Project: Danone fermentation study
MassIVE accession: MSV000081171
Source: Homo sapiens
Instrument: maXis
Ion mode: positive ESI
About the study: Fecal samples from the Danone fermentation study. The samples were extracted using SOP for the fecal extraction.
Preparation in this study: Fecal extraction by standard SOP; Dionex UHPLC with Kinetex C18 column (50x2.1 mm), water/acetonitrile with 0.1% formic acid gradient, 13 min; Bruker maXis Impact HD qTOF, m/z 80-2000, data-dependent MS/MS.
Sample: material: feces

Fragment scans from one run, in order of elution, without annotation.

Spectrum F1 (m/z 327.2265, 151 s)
  [95.0894,10]
  [102.0833,10]
  [124.0550,13]
  [128.1028,11]
  [140.1071,11]
  [162.0985,8]
  [165.0067,11]
  [179.0016,11]
  [189.0605,10]
  [191.1206,8]
  [191.1558,24]
  [193.0717,11]
  [193.1271,12]
  [209.1599,13]
  [210.1184,9]
  [215.0233,8]
  [216.0193,10]
  [219.1484,13]
  [221.1304,9]
  [222.1532,10]
  [237.1635,8]
  [251.0509,9]
  [253.0322,8]
  [266.0765,9]
  [267.0961,8]
  [267.1573,10]
  [291.2072,22]
  [293.1742,18]
  [300.0327,9]
  [300.9545,8]
  [308.1681,8]
  [309.2149,27]
  [313.1171,12]
  [325.1646,17]
  [325.1995,15]
  [327.2254,100]

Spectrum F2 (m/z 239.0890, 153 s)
  [83.0132,2]
  [96.0420,2]
  [105.0177,2]
  [106.0311,2]
  [117.0539,2]
  [122.0688,2]
  [123.0426,2]
  [125.0774,1]
  [130.0154,1]
  [132.9556,1]
  [133.0179,1]
  [136.0368,1]
  [140.0424,3]
  [141.0882,2]
  [153.0942,1]
  [155.1059,2]
  [162.0689,1]
  [163.0708,1]
  [168.1422,2]
  [179.0731,2]
  [184.1091,2]
  [199.0620,5]
  [217.0710,3]
  [221.1663,3]
  [222.1692,1]
  [224.0848,1]
  [225.1043,2]
  [227.0913,2]
  [233.0535,3]
  [239.0879,100]

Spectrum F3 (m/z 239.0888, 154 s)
  [85.0682,4]
  [95.0519,4]
  [107.0816,4]
  [120.0680,5]
  [149.1086,4]
  [159.1097,3]
  [163.0491,4]
  [163.0808,5]
  [165.0703,3]
  [178.0602,6]
  [179.0982,4]
  [184.0912,3]
  [191.1409,4]
  [194.1767,3]
  [197.1316,3]
  [203.1033,4]
  [203.1384,7]
  [204.0701,4]
  [210.1524,4]
  [215.0178,7]
  [217.0747,3]
  [220.1091,6]
  [221.1587,3]
  [222.1543,8]
  [235.0903,11]
  [236.0855,6]
  [239.0872,100]

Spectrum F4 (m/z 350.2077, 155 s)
  [102.0908,6]
  [111.0805,4]
  [123.1140,8]
  [143.0960,25]
  [145.0442,10]
  [146.0504,4]
  [156.1013,4]
  [157.1113,4]
  [159.0660,9]
  [163.0659,5]
  [164.7964,4]
  [167.0783,4]
  [183.1023,5]
  [184.2263,4]
  [191.0018,4]
  [194.1180,3]
  [202.1058,27]
  [213.0898,3]
  [216.1248,13]
  [218.1104,4]
  [219.0116,3]
  [227.0521,6]
  [243.1477,43]
  [245.1485,8]
  [249.1670,5]
  [250.1130,6]
  [250.1541,66]
  [262.1001,4]
  [267.1571,4]
  [272.9781,4]
  [299.1241,5]
  [310.1160,4]
  [312.0957,4]
  [315.0663,4]
  [315.1559,7]
  [350.2067,100]

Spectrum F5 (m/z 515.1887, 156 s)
  [140.9915,5]
  [181.0489,18]
  [199.0918,7]
  [203.0926,5]
  [210.8954,7]
  [211.0719,7]
  [226.0969,5]
  [227.1037,6]
  [231.0933,6]
  [235.0811,5]
  [257.0703,6]
  [261.0591,6]
  [267.1498,12]
  [268.0530,7]
  [268.1633,11]
  [277.0874,6]
  [291.1550,7]
  [298.1330,6]
  [310.0449,7]
  [312.0942,5]
  [316.0745,7]
  [337.1181,5]
  [343.0765,5]
  [346.1611,7]
  [351.1595,5]
  [423.0785,5]
  [428.0582,7]
  [432.2270,5]
  [434.1854,5]
  [437.5324,6]
  [462.9514,6]
  [468.0460,5]
  [487.1901,6]
  [512.2599,5]
  [513.1825,6]
  [515.1893,100]

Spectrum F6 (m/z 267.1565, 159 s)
  [83.0487,2]
  [86.0958,4]
  [91.0405,2]
  [100.9932,2]
  [105.0341,2]
  [110.0726,2]
  [123.1169,3]
  [141.0912,3]
  [142.0844,4]
  [144.0526,2]
  [145.0503,4]
  [158.9919,2]
  [161.1255,2]
  [170.0183,3]
  [173.1034,2]
  [175.0734,3]
  [177.0037,2]
  [179.0965,3]
  [181.1213,2]
  [188.0834,2]
  [189.0837,2]
  [193.1378,4]
  [204.1496,2]
  [207.1301,2]
  [209.0809,2]
  [211.0345,2]
  [212.0803,3]
  [219.0769,5]
  [233.0835,2]
  [235.0947,3]
  [236.0742,3]
  [240.0629,2]
  [249.1089,2]
  [250.1483,2]
  [259.1061,3]
  [267.1567,100]

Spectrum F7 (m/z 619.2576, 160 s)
  [137.0614,15]
  [147.0623,8]
  [195.0772,7]
  [197.0833,8]
  [204.9762,6]
  [213.1302,13]
  [237.1015,7]
  [278.1404,6]
  [283.0862,6]
  [294.1237,6]
  [305.1370,6]
  [307.1570,38]
  [308.1538,10]
  [309.1299,11]
  [309.1593,12]
  [311.1509,13]
  [318.1146,7]
  [335.1700,7]
  [337.1034,34]
  [349.1147,8]
  [350.1205,9]
  [351.0857,7]
  [365.1345,21]
  [372.1091,6]
  [372.9644,6]
  [379.2505,7]
  [400.0698,6]
  [468.7061,7]
  [474.2092,11]
  [480.0836,7]
  [496.1942,12]
  [497.1687,6]
  [515.1540,7]
  [537.1330,6]
  [545.6854,8]
  [619.2617,100]

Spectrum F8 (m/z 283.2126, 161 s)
  [112.0876,91]
  [116.0703,5]
  [123.0424,13]
  [123.1221,7]
  [131.0483,4]
  [137.0947,5]
  [140.1060,4]
  [141.0502,5]
  [147.0852,5]
  [149.0941,7]
  [156.0101,7]
  [161.1101,4]
  [167.0637,5]
  [169.0104,5]
  [174.0559,4]
  [177.0998,4]
  [181.0600,7]
  [183.0966,8]
  [194.0776,6]
  [202.1110,11]
  [205.0937,5]
  [207.0639,4]
  [217.1028,4]
  [217.9902,6]
  [224.1700,4]
  [247.0339,5]
  [249.1507,7]
  [251.0739,9]
  [264.1714,4]
  [264.1994,4]
  [265.0598,6]
  [265.1423,16]
  [266.1470,4]
  [273.0779,5]
  [275.0914,6]
  [283.2136,100]

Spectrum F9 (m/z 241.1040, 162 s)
  [83.0854,7]
  [85.0528,11]
  [97.1005,8]
  [99.0777,11]
  [107.0863,7]
  [124.1177,9]
  [131.0806,7]
  [135.0798,16]
  [137.0803,7]
  [147.1138,7]
  [151.0717,10]
  [155.1200,5]
  [161.0979,8]
  [163.1253,5]
  [167.0351,8]
  [181.0805,7]
  [183.1023,26]
  [189.0416,10]
  [193.1392,8]
  [195.1012,8]
  [203.1395,12]
  [205.0928,7]
  [207.1377,7]
  [209.1578,10]
  [217.0603,6]
  [223.1316,7]
  [225.1525,9]
  [234.0237,7]
  [241.1054,100]

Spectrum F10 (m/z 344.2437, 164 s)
  [83.0852,4]
  [105.0341,11]
  [106.0371,4]
  [109.0328,4]
  [117.0735,4]
  [123.1157,19]
  [124.1165,8]
  [130.1224,63]
  [131.1187,7]
  [156.1378,10]
  [163.0759,93]
  [164.0831,21]
  [173.0367,4]
  [175.1034,4]
  [181.0486,38]
  [199.0663,5]
  [200.0641,7]
  [205.0743,4]
  [267.0084,4]
  [293.1364,4]
  [305.1067,4]
  [313.0857,4]
  [313.1563,6]
  [325.0926,5]
  [342.1951,13]
  [342.7366,5]
  [344.2433,100]

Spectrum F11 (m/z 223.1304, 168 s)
  [84.9585,3]
  [95.0430,2]
  [99.0455,3]
  [123.0772,3]
  [126.0875,3]
  [127.0657,3]
  [131.9749,3]
  [141.0891,4]
  [143.0935,4]
  [144.0470,2]
  [149.0965,3]
  [151.1136,5]
  [162.0284,3]
  [162.0584,2]
  [163.1181,3]
  [167.0391,3]
  [167.0588,4]
  [167.1470,4]
  [171.0510,2]
  [178.0786,5]
  [179.1575,3]
  [181.1270,3]
  [193.0542,5]
  [204.1025,3]
  [205.0465,3]
  [205.1208,3]
  [207.0601,3]
  [208.0374,3]
  [210.0644,4]
  [221.1072,3]
  [223.1292,100]

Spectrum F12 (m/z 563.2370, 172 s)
  [75.1102,11]
  [137.0972,6]
  [165.0212,6]
  [227.0589,26]
  [245.0717,32]
  [247.0967,13]
  [248.0638,6]
  [249.1094,6]
  [251.1234,6]
  [252.1502,7]
  [261.0480,8]
  [263.0802,45]
  [267.1554,11]
  [281.1401,10]
  [285.1326,12]
  [287.1111,7]
  [287.1431,5]
  [292.1738,5]
  [301.0902,26]
  [303.0516,7]
  [319.0485,9]
  [319.1055,100]
  [320.1099,22]
  [321.1145,11]
  [325.1925,6]
  [337.1044,16]
  [338.1099,14]
  [376.1135,6]
  [397.6893,6]
  [407.6835,8]
  [409.1516,5]
  [431.1907,5]
  [524.6713,7]
  [532.6682,7]
  [543.1492,6]
  [563.2406,80]

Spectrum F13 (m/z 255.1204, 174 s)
  [111.0203,8]
  [116.9584,9]
  [123.1168,7]
  [126.0929,6]
  [127.0425,11]
  [139.0386,17]
  [143.0016,6]
  [149.0584,7]
  [153.0932,6]
  [159.1183,8]
  [167.1165,19]
  [168.0461,9]
  [168.1233,7]
  [170.0347,9]
  [171.0315,9]
  [179.1051,10]
  [191.1516,9]
  [192.1046,6]
  [193.0523,8]
  [196.0989,7]
  [203.0601,8]
  [203.1244,7]
  [205.9549,7]
  [208.1397,6]
  [209.1189,11]
  [209.1566,7]
  [211.1313,7]
  [219.0519,8]
  [223.1294,10]
  [228.1009,7]
  [233.0546,8]
  [236.9743,10]
  [237.0463,6]
  [237.1108,6]
  [251.0442,6]
  [255.1200,100]

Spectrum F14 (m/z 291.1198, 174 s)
  [83.0835,5]
  [85.0295,6]
  [94.0642,5]
  [97.9893,5]
  [107.0457,5]
  [114.0569,5]
  [123.1136,4]
  [131.0837,4]
  [149.0936,4]
  [162.1016,7]
  [165.1405,5]
  [178.9681,5]
  [184.1138,4]
  [187.1127,5]
  [189.0880,4]
  [190.9366,4]
  [192.1532,6]
  [194.9445,6]
  [197.0109,8]
  [205.1137,4]
  [209.0920,4]
  [215.0590,5]
  [217.0542,4]
  [219.1161,11]
  [226.0868,5]
  [230.8714,4]
  [233.1165,4]
  [245.1559,5]
  [247.0845,5]
  [261.8327,6]
  [263.1184,5]
  [267.0738,4]
  [272.2570,4]
  [273.0920,5]
  [283.0013,4]
  [291.1186,100]

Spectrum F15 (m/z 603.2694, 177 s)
  [227.0588,14]
  [245.0697,32]
  [246.0749,4]
  [263.0796,36]
  [264.0827,5]
  [415.1637,100]
  [416.1678,22]
  [417.1685,4]
  [433.1746,5]

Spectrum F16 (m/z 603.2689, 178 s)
  [227.0587,16]
  [245.0699,31]
  [246.0731,4]
  [263.0812,35]
  [415.1641,100]
  [416.1684,22]
  [417.1661,5]
  [433.1738,4]

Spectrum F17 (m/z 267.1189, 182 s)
  [98.9523,9]
  [98.9757,6]
  [107.0468,7]
  [109.0280,13]
  [125.0629,14]
  [130.1114,7]
  [149.1315,9]
  [156.1368,9]
  [158.9943,9]
  [159.0830,8]
  [178.9997,6]
  [182.0237,9]
  [187.1132,6]
  [187.1577,7]
  [190.1233,9]
  [191.1061,8]
  [198.1196,7]
  [204.0791,8]
  [207.1032,9]
  [207.1433,7]
  [209.1167,45]
  [210.1217,9]
  [215.1116,7]
  [219.0798,7]
  [222.1783,12]
  [231.1367,6]
  [233.0723,12]
  [242.1450,7]
  [248.0635,7]
  [249.0997,15]
  [249.1509,31]
  [249.1895,9]
  [251.1285,9]
  [258.0859,10]
  [261.0467,7]
  [267.1198,100]

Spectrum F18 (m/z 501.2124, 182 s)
  [125.0718,6]
  [149.0585,9]
  [173.0916,5]
  [183.0896,5]
  [191.0781,10]
  [195.0498,6]
  [217.0617,5]
  [228.0612,7]
  [244.1086,5]
  [259.0536,6]
  [262.1189,5]
  [263.0856,6]
  [264.0841,5]
  [264.1308,6]
  [285.1952,8]
  [287.0558,8]
  [291.1293,5]
  [305.1294,6]
  [316.0915,5]
  [330.0750,6]
  [345.0915,6]
  [361.1339,5]
  [365.1350,8]
  [377.1527,5]
  [381.1007,6]
  [397.1490,6]
  [439.1793,5]
  [458.1373,5]
  [480.2101,6]
  [485.1206,6]
  [498.2019,8]
  [498.2616,7]
  [499.2049,17]
  [499.2542,6]
  [499.2894,5]
  [501.2092,100]

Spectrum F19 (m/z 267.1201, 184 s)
  [83.0695,6]
  [102.0705,6]
  [108.0054,9]
  [108.0490,6]
  [109.0619,7]
  [126.0559,6]
  [137.0959,5]
  [138.9993,5]
  [149.0643,7]
  [149.0976,7]
  [150.0959,12]
  [159.0805,6]
  [163.0702,8]
  [167.0716,7]
  [187.7902,5]
  [188.8963,5]
  [190.1283,5]
  [191.1032,7]
  [193.0809,5]
  [193.1216,7]
  [195.0244,6]
  [198.0032,7]
  [204.0639,6]
  [204.0994,8]
  [205.1677,10]
  [206.0298,7]
  [207.0291,7]
  [208.1374,6]
  [213.0766,6]
  [214.0109,7]
  [225.0856,13]
  [249.1409,8]
  [249.2023,6]
  [253.0476,7]
  [258.1661,5]
  [267.1173,100]

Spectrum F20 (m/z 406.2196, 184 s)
  [89.0606,5]
  [93.0399,4]
  [105.0340,5]
  [114.0562,4]
  [124.1154,5]
  [133.0901,8]
  [144.0778,7]
  [149.0610,4]
  [156.0987,4]
  [163.1234,4]
  [166.0895,4]
  [168.9949,3]
  [176.0985,4]
  [191.0628,6]
  [196.0654,4]
  [232.1377,4]
  [235.0624,4]
  [238.1347,5]
  [251.0513,7]
  [261.1114,4]
  [267.0189,5]
  [275.2038,5]
  [278.9160,6]
  [283.0778,4]
  [292.0800,4]
  [316.6961,4]
  [325.1241,5]
  [331.0532,4]
  [348.1410,4]
  [350.0954,4]
  [350.1529,6]
  [391.1430,4]
  [396.2365,5]
  [404.2166,8]
  [406.2163,100]

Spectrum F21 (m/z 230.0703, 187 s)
  [77.0394,3]
  [95.0498,3]
  [105.0328,45]
  [106.0381,6]
  [107.0404,3]
  [116.9993,2]
  [145.0174,3]
  [149.0585,22]
  [149.1936,2]
  [150.0624,13]
  [160.9928,6]
  [163.0253,5]
  [174.0474,2]
  [179.0007,14]
  [180.0021,2]
  [181.0381,6]
  [197.0132,23]
  [198.0134,2]
  [201.0890,3]
  [204.0517,2]
  [207.0563,11]
  [208.1573,3]
  [212.1036,5]
  [215.0231,41]
  [216.0255,2]
  [218.0716,2]
  [225.0441,3]
  [230.0706,100]

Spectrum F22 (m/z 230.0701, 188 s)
  [77.0397,5]
  [105.0331,66]
  [106.0369,7]
  [145.0182,3]
  [149.0604,18]
  [150.0625,11]
  [151.0677,4]
  [160.9899,8]
  [163.0296,3]
  [179.0003,14]
  [181.0355,7]
  [197.0108,20]
  [207.0571,6]
  [212.0979,4]
  [215.0221,38]
  [225.0607,7]
  [230.0696,100]

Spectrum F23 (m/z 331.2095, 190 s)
  [143.0815,4]
  [149.0583,51]
  [195.1019,3]
  [223.1891,2]
  [230.0743,4]
  [261.8334,2]
  [329.1909,10]
  [331.2082,100]

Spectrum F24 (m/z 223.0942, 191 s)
  [84.0815,6]
  [99.0023,6]
  [119.0848,6]
  [134.0978,4]
  [134.9401,6]
  [143.0315,7]
  [143.1011,6]
  [146.9764,7]
  [148.0778,5]
  [149.0965,7]
  [154.1155,4]
  [158.0449,8]
  [165.0733,12]
  [165.1266,7]
  [175.1233,4]
  [192.1507,5]
  [202.1208,6]
  [205.1225,6]
  [205.1620,5]
  [216.9951,5]
  [219.0399,5]
  [223.0919,100]

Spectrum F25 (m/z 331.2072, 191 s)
  [105.0358,6]
  [137.0583,4]
  [149.0594,75]
  [150.0602,13]
  [166.9228,4]
  [168.0496,4]
  [193.0779,3]
  [198.1189,3]
  [202.1327,4]
  [225.1059,5]
  [295.1792,4]
  [297.1338,4]
  [309.0809,4]
  [315.1324,4]
  [322.1707,5]
  [329.1557,8]
  [329.2083,13]
  [331.2089,100]

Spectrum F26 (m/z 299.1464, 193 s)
  [93.0718,7]
  [97.0641,8]
  [116.0819,6]
  [121.0628,7]
  [123.0449,6]
  [123.1188,17]
  [124.1197,8]
  [125.1010,6]
  [131.0805,7]
  [131.9755,7]
  [141.0639,6]
  [141.1279,5]
  [143.1089,14]
  [150.0972,6]
  [175.9645,5]
  [184.0614,8]
  [190.0963,6]
  [197.0173,8]
  [202.1413,6]
  [211.0927,6]
  [214.0887,11]
  [215.0220,7]
  [223.1336,9]
  [247.0700,6]
  [248.1243,5]
  [252.2068,8]
  [254.2316,7]
  [257.1027,7]
  [264.1302,5]
  [265.1365,6]
  [273.0683,5]
  [277.0980,6]
  [292.1427,7]
  [297.1600,15]
  [297.2374,6]
  [299.1467,100]

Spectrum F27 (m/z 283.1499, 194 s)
  [83.0857,8]
  [97.0625,11]
  [97.1027,9]
  [105.0370,9]
  [125.0609,8]
  [125.1030,10]
  [126.0943,12]
  [138.9673,6]
  [145.0417,8]
  [147.0832,7]
  [191.0709,10]
  [193.1098,8]
  [196.1304,6]
  [197.0155,6]
  [198.0164,7]
  [199.1120,7]
  [202.1091,6]
  [203.0417,6]
  [204.0746,9]
  [216.9752,6]
  [223.0955,6]
  [224.1296,9]
  [225.0736,7]
  [228.1136,10]
  [237.0736,7]
  [238.1531,7]
  [245.0428,7]
  [247.1421,12]
  [263.0796,11]
  [265.1420,8]
  [266.1674,9]
  [267.0582,10]
  [271.0900,7]
  [281.1390,15]
  [281.1699,31]
  [283.1505,100]

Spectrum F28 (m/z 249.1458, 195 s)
  [81.0713,3]
  [131.0850,4]
  [140.0321,4]
  [152.1306,5]
  [158.0582,6]
  [170.1544,5]
  [172.1066,3]
  [176.0634,4]
  [181.0164,4]
  [204.0849,5]
  [211.0950,4]
  [218.0641,6]
  [230.1516,5]
  [236.0797,4]
  [240.1763,3]
  [249.1469,100]

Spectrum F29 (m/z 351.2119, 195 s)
  [81.0716,8]
  [135.0974,7]
  [149.1059,8]
  [163.0942,8]
  [165.0553,7]
  [167.0319,7]
  [176.9939,8]
  [177.1362,7]
  [184.1281,7]
  [192.0732,8]
  [197.0102,7]
  [205.0841,8]
  [207.1389,7]
  [209.0756,12]
  [221.0667,7]
  [221.1584,14]
  [224.0915,8]
  [228.1158,7]
  [231.1057,7]
  [235.0966,44]
  [236.0931,7]
  [250.0921,9]
  [273.2304,8]
  [285.0408,7]
  [293.1295,13]
  [294.1428,7]
  [306.1861,8]
  [311.0673,11]
  [317.2225,9]
  [328.1313,11]
  [331.1756,11]
  [333.2007,16]
  [335.2431,12]
  [349.1608,40]
  [349.1902,46]
  [351.2131,100]

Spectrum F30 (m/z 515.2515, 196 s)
  [95.0873,9]
  [109.0322,4]
  [109.1033,5]
  [116.0711,4]
  [127.0408,5]
  [133.0994,25]
  [134.0914,5]
  [137.0934,26]
  [145.0462,12]
  [149.1320,6]
  [151.1047,6]
  [163.0629,10]
  [173.1334,12]
  [177.1398,5]
  [191.1437,77]
  [192.1409,6]
  [209.1532,100]
  [210.1393,5]
  [210.1633,4]
  [211.1703,12]
  [215.0273,6]
  [236.9381,4]
  [242.9392,6]
  [283.0365,5]
  [290.0878,5]
  [305.1328,7]
  [307.0993,9]
  [337.0764,6]
  [344.1322,6]
  [372.2299,5]
  [392.8767,4]
  [395.1005,4]
  [397.2164,4]
  [471.6542,5]
  [513.1336,5]
  [513.3171,12]

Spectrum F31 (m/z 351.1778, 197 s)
  [89.0608,4]
  [119.0870,4]
  [148.0542,8]
  [153.0540,4]
  [155.0380,4]
  [155.0727,5]
  [183.0915,4]
  [193.1196,4]
  [197.0475,4]
  [207.0123,4]
  [209.0691,12]
  [215.0196,5]
  [225.1114,5]
  [231.2240,4]
  [232.0867,4]
  [234.0893,4]
  [235.0941,52]
  [236.0947,12]
  [267.1326,4]
  [272.1156,5]
  [274.0777,4]
  [277.1020,8]
  [291.1555,4]
  [293.1393,6]
  [298.1695,5]
  [305.0859,6]
  [307.1404,21]
  [308.1061,4]
  [313.2172,5]
  [333.2009,6]
  [337.1024,4]
  [341.0883,4]
  [349.1147,5]
  [349.1685,16]
  [349.1991,11]
  [351.1754,100]

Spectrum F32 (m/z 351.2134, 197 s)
  [105.0355,4]
  [115.0376,4]
  [167.1067,3]
  [167.1556,4]
  [171.1132,4]
  [173.0488,7]
  [178.1232,4]
  [184.0984,3]
  [209.0717,6]
  [223.0673,3]
  [229.1045,3]
  [230.0679,3]
  [230.1524,3]
  [235.0947,23]
  [250.1466,3]
  [251.0809,3]
  [251.1226,5]
  [254.0662,3]
  [254.1307,3]
  [258.1356,5]
  [263.1760,3]
  [264.2097,3]
  [274.1845,4]
  [277.1060,8]
  [293.1347,22]
  [294.1431,3]
  [331.6988,4]
  [333.1619,3]
  [333.2070,8]
  [334.2279,4]
  [335.2347,3]
  [342.7770,3]
  [349.1629,11]
  [349.1997,9]
  [349.4211,5]
  [351.2113,100]

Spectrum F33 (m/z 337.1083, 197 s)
  [137.0935,1]
  [156.0955,1]
  [162.0611,1]
  [171.0908,1]
  [172.0803,1]
  [177.0587,1]
  [187.1107,1]
  [199.0317,1]
  [199.0676,1]
  [199.0970,1]
  [215.0301,1]
  [243.1170,1]
  [258.1099,1]
  [278.7485,1]
  [280.1418,1]
  [285.1274,1]
  [298.1335,1]
  [302.1088,1]
  [303.0802,1]
  [319.1583,1]
  [326.1052,1]
  [328.6895,1]
  [333.2226,1]
  [335.1470,3]
  [335.1815,13]
  [337.1052,100]

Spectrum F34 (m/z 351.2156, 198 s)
  [111.0725,4]
  [125.0573,3]
  [149.0593,4]
  [150.1287,3]
  [161.9933,3]
  [179.0533,4]
  [183.1020,3]
  [187.0275,4]
  [192.0999,4]
  [193.1500,3]
  [197.1051,3]
  [214.9209,3]
  [220.0907,3]
  [225.0869,3]
  [226.9539,3]
  [228.1231,3]
  [235.0950,17]
  [239.1018,3]
  [248.1037,3]
  [248.1216,4]
  [250.9869,3]
  [265.0782,3]
  [265.1049,4]
  [270.0580,4]
  [273.3116,4]
  [283.1486,5]
  [287.1613,4]
  [293.1358,6]
  [313.0542,3]
  [331.2009,4]
  [333.2058,4]
  [349.0440,3]
  [349.1017,5]
  [349.1609,12]
  [349.2006,7]
  [351.2134,100]

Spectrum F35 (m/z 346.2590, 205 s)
  [81.0717,12]
  [95.0355,9]
  [95.0682,11]
  [99.0798,8]
  [106.0370,9]
  [114.1254,10]
  [121.1021,18]
  [123.1176,9]
  [134.0956,11]
  [141.1260,13]
  [143.0316,11]
  [155.1047,10]
  [158.1259,9]
  [160.1317,22]
  [163.0379,9]
  [163.0726,23]
  [171.9994,8]
  [173.1188,19]
  [185.0913,11]
  [196.1392,8]
  [214.1431,20]
  [227.0849,10]
  [230.0770,10]
  [256.1777,8]
  [264.0903,13]
  [278.1942,10]
  [291.1944,9]
  [293.2118,14]
  [299.0760,16]
  [309.6955,11]
  [311.2077,15]
  [314.1772,8]
  [329.1989,8]
  [335.1560,9]
  [344.1817,10]
  [346.2568,100]

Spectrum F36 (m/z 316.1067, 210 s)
  [105.0361,11]
  [149.0604,100]
  [150.0628,10]
  [316.1053,9]

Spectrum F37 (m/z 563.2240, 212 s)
  [86.0081,4]
  [133.0851,6]
  [180.0778,4]
  [240.1064,4]
  [249.1105,27]
  [249.1468,9]
  [250.1199,7]
  [335.1788,4]
  [337.1044,100]
  [338.1091,23]
  [459.7060,4]
  [477.1565,4]
  [543.2734,4]
  [561.2842,8]

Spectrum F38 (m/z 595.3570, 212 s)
  [126.0923,7]
  [166.0840,13]
  [211.1239,8]
  [212.1302,7]
  [213.1367,6]
  [225.1282,4]
  [226.1399,5]
  [250.1328,4]
  [270.1342,12]
  [284.1498,5]
  [285.1581,16]
  [286.1626,5]
  [337.1067,5]
  [343.1650,29]
  [344.1217,5]
  [344.1689,76]
  [345.1803,100]
  [346.1862,21]
  [365.1297,8]
  [465.2818,4]
  [468.2444,10]
  [469.2480,7]
  [470.2635,78]
  [471.2132,4]
  [471.2708,23]
  [592.3279,17]
  [593.3344,81]

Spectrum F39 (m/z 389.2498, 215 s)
  [83.0437,2]
  [84.0830,3]
  [111.0802,3]
  [123.1147,3]
  [126.0963,2]
  [145.0506,3]
  [187.1210,2]
  [195.0479,2]
  [201.0902,3]
  [202.1038,2]
  [215.0579,3]
  [217.0830,7]
  [221.1068,3]
  [231.0773,2]
  [232.2097,3]
  [244.0786,2]
  [256.1710,2]
  [266.1800,2]
  [300.6842,3]
  [303.0941,4]
  [305.3492,3]
  [309.2313,3]
  [316.1111,3]
  [321.0564,2]
  [334.7574,3]
  [337.9599,3]
  [341.1913,2]
  [344.1868,2]
  [349.0722,2]
  [373.1365,2]
  [373.2016,4]
  [375.2108,2]
  [377.1823,2]
  [378.1827,3]
  [387.2275,4]
  [389.2508,100]

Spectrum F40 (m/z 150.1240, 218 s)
  [95.0485,11]
  [105.0038,13]
  [105.0337,100]
  [106.0307,18]
  [120.0789,15]
  [122.0178,14]
  [123.8324,13]
  [131.9982,14]
  [132.0910,10]
  [134.8354,11]
  [135.1052,70]
